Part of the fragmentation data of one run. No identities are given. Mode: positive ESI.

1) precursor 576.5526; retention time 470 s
mz | 102.1317 | 133.0896 | 165.0890 | 173.0886 | 233.1915 | 235.1371 | 264.2755 | 277.2184 | 288.3002 | 447.2578 | 496.4125 | 559.3846
Height | 9 | 40 | 4 | 12 | 5 | 21 | 33 | 40 | 5 | 32 | 7 | 100

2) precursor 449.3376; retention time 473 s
mz | 59.0634 | 59.0912 | 350.3419 | 419.3365 | 449.3350
Height | 64 | 2 | 5 | 5 | 100

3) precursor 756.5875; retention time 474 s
mz | 95.0865 | 184.0738 | 263.2343 | 322.3551 | 335.3404 | 337.2758 | 365.3036 | 369.3431 | 420.3240 | 460.2773 | 494.3550 | 573.4760 | 615.5699 | 615.6068 | 697.4819 | 697.5009 | 721.4719 | 738.5502 | 756.5823
Height | 1 | 7 | 1 | 1 | 2 | 24 | 1 | 1 | 17 | 2 | 1 | 1 | 6 | 1 | 1 | 1 | 1 | 1 | 100

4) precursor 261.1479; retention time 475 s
mz | 98.9778 | 99.9827 | 140.9937 | 141.0021 | 141.0410 | 166.0951
Height | 100 | 19 | 46 | 46 | 78 | 10

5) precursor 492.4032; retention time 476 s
mz | 100.1152 | 102.1293 | 149.0217 | 251.0457 | 307.1137 | 363.1699 | 419.2387 | 475.2997 | 492.4032
Height | 8 | 100 | 3 | 5 | 8 | 12 | 8 | 20 | 60

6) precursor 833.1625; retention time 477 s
mz | 184.0721 | 612.5984 | 613.6003 | 628.5314 | 630.6216 | 631.6385 | 649.5060 | 773.5137 | 774.6569 | 779.6127 | 797.6608 | 803.0853 | 803.6277 | 823.6420 | 828.6887 | 830.5506 | 831.0042 | 833.1567
Height | 5 | 2 | 1 | 1 | 4 | 1 | 2 | 2 | 2 | 2 | 1 | 2 | 3 | 2 | 2 | 2 | 1 | 100

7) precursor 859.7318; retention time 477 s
mz | 184.0731 | 801.6808 | 859.7206
Height | 19 | 100 | 57

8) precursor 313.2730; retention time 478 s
mz | 55.0543 | 57.0377 | 57.0729 | 71.0874 | 81.0730 | 89.0552 | 91.0558 | 95.0864 | 109.1026 | 121.0309 | 149.0230 | 205.0863 | 239.0666 | 257.2484 | 296.1906 | 313.2742
Height | 2 | 2 | 4 | 1 | 2 | 1 | 45 | 2 | 1 | 3 | 65 | 20 | 2 | 8 | 5 | 100

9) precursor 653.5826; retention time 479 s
mz | 59.0630 | 339.2885 | 355.2890 | 355.3227 | 356.2846 | 356.3239 | 380.2815 | 380.3021 | 464.3861 | 492.3807 | 519.4387 | 576.4971 | 577.5610 | 603.5566 | 618.5360 | 653.5757
Height | 17 | 1 | 5 | 1 | 5 | 3 | 1 | 2 | 3 | 2 | 1 | 2 | 3 | 1 | 6 | 100

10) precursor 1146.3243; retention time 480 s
mz | 147.0661 | 207.0311 | 221.0845 | 223.0645 | 266.9986 | 281.0512 | 295.1035 | 297.0829 | 341.0183 | 355.0705 | 369.1219 | 371.1017 | 415.0376 | 429.0886 | 445.1207 | 503.1071 | 519.1384 | 577.1276 | 593.1582 | 651.1452 | 741.1923 | 815.2135 | 873.2001 | 889.2332 | 1095.2542 | 1111.2889 | 1142.6547 | 1146.3230
Height | 1 | 1 | 2 | 1 | 3 | 7 | 1 | 2 | 8 | 23 | 1 | 24 | 2 | 22 | 19 | 9 | 4 | 2 | 1 | 1 | 1 | 1 | 1 | 1 | 2 | 25 | 1 | 100

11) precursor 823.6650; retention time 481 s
mz | 640.5981 | 764.5908 | 821.0285 | 823.6624
Height | 12 | 24 | 1 | 100

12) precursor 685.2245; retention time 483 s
mz | 73.0490 | 147.0655 | 207.0323 | 208.0325 | 221.0840 | 222.0849 | 267.0005 | 267.9999 | 281.0511 | 282.0520 | 295.1035 | 296.1031 | 341.0185 | 342.0193 | 355.0686 | 356.0708 | 400.9843 | 401.9867 | 429.0865 | 430.0899 | 476.0040 | 489.0565 | 490.0603 | 652.1445
Height | 3 | 6 | 9 | 5 | 17 | 10 | 7 | 4 | 11 | 7 | 3 | 3 | 42 | 53 | 31 | 36 | 4 | 7 | 25 | 100 | 3 | 2 | 4 | 2

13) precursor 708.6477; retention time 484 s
mz | 88.0769 | 88.1137 | 89.1149 | 262.2523 | 439.2023 | 495.2635 | 551.3165 | 551.3321 | 585.5587 | 591.5993 | 593.5453 | 603.5886 | 607.3923 | 621.5994 | 648.4290 | 663.4542 | 691.4645 | 691.5981 | 708.6456
Height | 5 | 58 | 2 | 3 | 2 | 4 | 3 | 1 | 2 | 5 | 1 | 4 | 9 | 3 | 1 | 8 | 7 | 1 | 100

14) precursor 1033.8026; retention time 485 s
mz | 413.2669 | 643.5278 | 1033.8052
Height | 34 | 100 | 40

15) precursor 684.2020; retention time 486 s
mz | 73.0488 | 147.0657 | 207.0320 | 221.0843 | 266.9995 | 281.0509 | 295.1041 | 324.9864 | 341.0180 | 355.0701 | 400.9827 | 415.0387 | 429.0884 | 445.1205 | 475.0035 | 489.0542 | 684.2023
Height | 1 | 2 | 3 | 5 | 2 | 3 | 1 | 1 | 19 | 12 | 2 | 1 | 28 | 1 | 1 | 1 | 100

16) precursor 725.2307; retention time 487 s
mz | 59.0635 | 59.0706 | 335.1252 | 351.3607 | 357.2015 | 413.2725 | 542.4934 | 643.5266 | 665.4275 | 665.4584 | 666.4940 | 708.3424 | 725.2269
Height | 6 | 2 | 28 | 11 | 17 | 9 | 5 | 100 | 5 | 2 | 10 | 2 | 66

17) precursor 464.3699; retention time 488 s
mz | 74.0985 | 88.1137 | 171.1342 | 171.1417 | 343.0295 | 434.3279 | 447.1144 | 447.1398 | 464.3711
Height | 77 | 10 | 5 | 2 | 4 | 12 | 4 | 11 | 100

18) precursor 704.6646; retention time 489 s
mz | 59.0645 | 135.1133 | 135.1176 | 147.1180 | 155.1069 | 157.1160 | 161.1271 | 175.1459 | 184.0746 | 185.0765 | 195.1479 | 207.1369 | 215.1778 | 299.2024 | 317.2123 | 318.2188 | 335.2228 | 336.2268 | 369.3572 | 370.3567 | 409.3297 | 628.5928 | 644.4160 | 644.5210 | 669.5495 | 686.5547 | 704.6622
Height | 14 | 3 | 3 | 6 | 6 | 4 | 3 | 6 | 70 | 10 | 6 | 3 | 3 | 8 | 10 | 16 | 37 | 26 | 66 | 75 | 5 | 9 | 8 | 7 | 3 | 5 | 100

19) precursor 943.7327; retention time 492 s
mz | 413.2661 | 413.3031 | 553.4561 | 837.6810 | 838.6729 | 842.6768 | 908.7053
Height | 100 | 3 | 29 | 3 | 3 | 3 | 2

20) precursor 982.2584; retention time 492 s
mz | 207.0328 | 223.0630 | 266.9995 | 281.0518 | 297.0831 | 341.0183 | 355.0701 | 371.1016 | 415.0372 | 429.0891 | 445.1200 | 503.1064 | 519.1362 | 521.1188 | 593.1580 | 595.1320 | 982.2559
Height | 1 | 1 | 3 | 6 | 2 | 8 | 23 | 26 | 1 | 13 | 18 | 2 | 4 | 1 | 1 | 1 | 100

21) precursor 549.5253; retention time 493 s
mz | 107.0490 | 108.0534 | 149.0602 | 150.0636 | 163.1119 | 164.1126 | 167.0697 | 168.0728 | 205.1236 | 419.3524 | 420.3557 | 475.4169 | 476.4160 | 489.2543 | 532.4811
Height | 14 | 4 | 28 | 9 | 5 | 3 | 13 | 5 | 2 | 22 | 61 | 12 | 100 | 3 | 14

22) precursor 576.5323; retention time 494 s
mz | 57.0708 | 88.1169 | 89.0621 | 102.1283 | 121.0642 | 177.1066 | 209.1261 | 221.1434 | 233.1893 | 277.2124 | 359.1940 | 447.2471 | 559.3798 | 559.4073 | 576.5305
Height | 2 | 8 | 3 | 13 | 5 | 4 | 10 | 2 | 6 | 21 | 3 | 3 | 50 | 19 | 100

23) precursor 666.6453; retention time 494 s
mz | 59.0636 | 263.2335 | 264.2676 | 282.2858 | 311.3009 | 337.2766 | 339.2805 | 365.2473 | 369.3097 | 369.3436 | 407.3060 | 437.3553 | 533.4595 | 631.5638 | 631.6173 | 648.6287 | 649.5602 | 666.6437
Height | 4 | 2 | 2 | 2 | 6 | 7 | 2 | 1 | 4 | 20 | 2 | 2 | 1 | 62 | 1 | 18 | 12 | 100

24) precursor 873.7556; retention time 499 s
mz | 184.0734 | 786.6021 | 814.5804 | 815.6996 | 873.7476
Height | 16 | 11 | 3 | 100 | 23

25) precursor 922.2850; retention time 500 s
mz | 223.0672 | 266.9996 | 281.0503 | 341.0163 | 355.0620 | 355.0735 | 371.1039 | 429.0884 | 445.1221 | 519.1313 | 656.6365 | 756.5682 | 757.5802 | 778.5325 | 778.5817 | 778.6091 | 834.6183 | 835.1811 | 835.6217 | 837.6564 | 837.6828 | 841.5317 | 862.1314 | 862.1552 | 863.5793 | 891.1583 | 892.0749 | 922.2826
Height | 2 | 6 | 6 | 7 | 6 | 18 | 21 | 20 | 14 | 4 | 3 | 3 | 3 | 9 | 2 | 22 | 4 | 6 | 4 | 12 | 45 | 4 | 5 | 3 | 2 | 5 | 3 | 100

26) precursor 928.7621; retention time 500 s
mz | 184.0746 | 277.2153 | 491.3727 | 531.4074 | 537.3994 | 538.3942 | 575.4991 | 599.5035 | 601.5207 | 611.4668 | 613.4830 | 615.4944 | 630.3976 | 637.4728 | 753.6028 | 769.5980 | 771.6115 | 779.6296 | 793.6397 | 809.5451 | 811.6350 | 841.7018 | 868.6230 | 869.6328 | 875.7110 | 893.7211 | 910.7409 | 928.7528
Height | 2 | 1 | 2 | 2 | 1 | 2 | 1 | 6 | 5 | 6 | 11 | 1 | 3 | 1 | 1 | 2 | 3 | 1 | 3 | 1 | 2 | 2 | 1 | 1 | 9 | 20 | 1 | 100

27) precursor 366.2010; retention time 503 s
mz | 88.1123 | 168.1155 | 201.0462 | 223.1163 | 279.0934 | 306.1534 | 349.2154
Height | 37 | 3 | 25 | 3 | 100 | 3 | 2

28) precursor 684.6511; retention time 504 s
mz | 59.0614 | 88.0813 | 88.1144 | 265.2513 | 282.2709 | 282.2825 | 298.2712 | 300.2909 | 429.0825 | 537.4632 | 648.6260 | 666.6404 | 667.4424 | 667.6138 | 684.6448
Height | 1 | 1 | 8 | 1 | 1 | 3 | 1 | 3 | 1 | 1 | 16 | 34 | 1 | 2 | 100

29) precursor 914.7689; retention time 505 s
mz | 88.1127 | 184.0746 | 282.2768 | 351.1369 | 556.3489 | 610.4313 | 644.6021 | 671.6115 | 751.5330 | 795.5929 | 827.6685 | 851.7127 | 854.5696 | 855.5677 | 856.7054 | 879.7183 | 884.6566 | 897.7309 | 914.7665
Height | 4 | 2 | 1 | 1 | 1 | 1 | 1 | 1 | 1 | 1 | 3 | 1 | 1 | 2 | 3 | 2 | 1 | 1 | 100

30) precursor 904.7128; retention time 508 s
mz | 184.0740 | 277.2177 | 489.3600 | 491.3834 | 575.5032 | 587.4694 | 589.4808 | 613.4806 | 615.4959 | 745.5958 | 755.6142 | 817.7208 | 851.7109 | 869.7224
Height | 45 | 5 | 16 | 4 | 49 | 7 | 42 | 70 | 10 | 58 | 7 | 4 | 26 | 100

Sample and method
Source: Rattus norvegicus
Method: RP LC-QTOF
Material: plasma
Study: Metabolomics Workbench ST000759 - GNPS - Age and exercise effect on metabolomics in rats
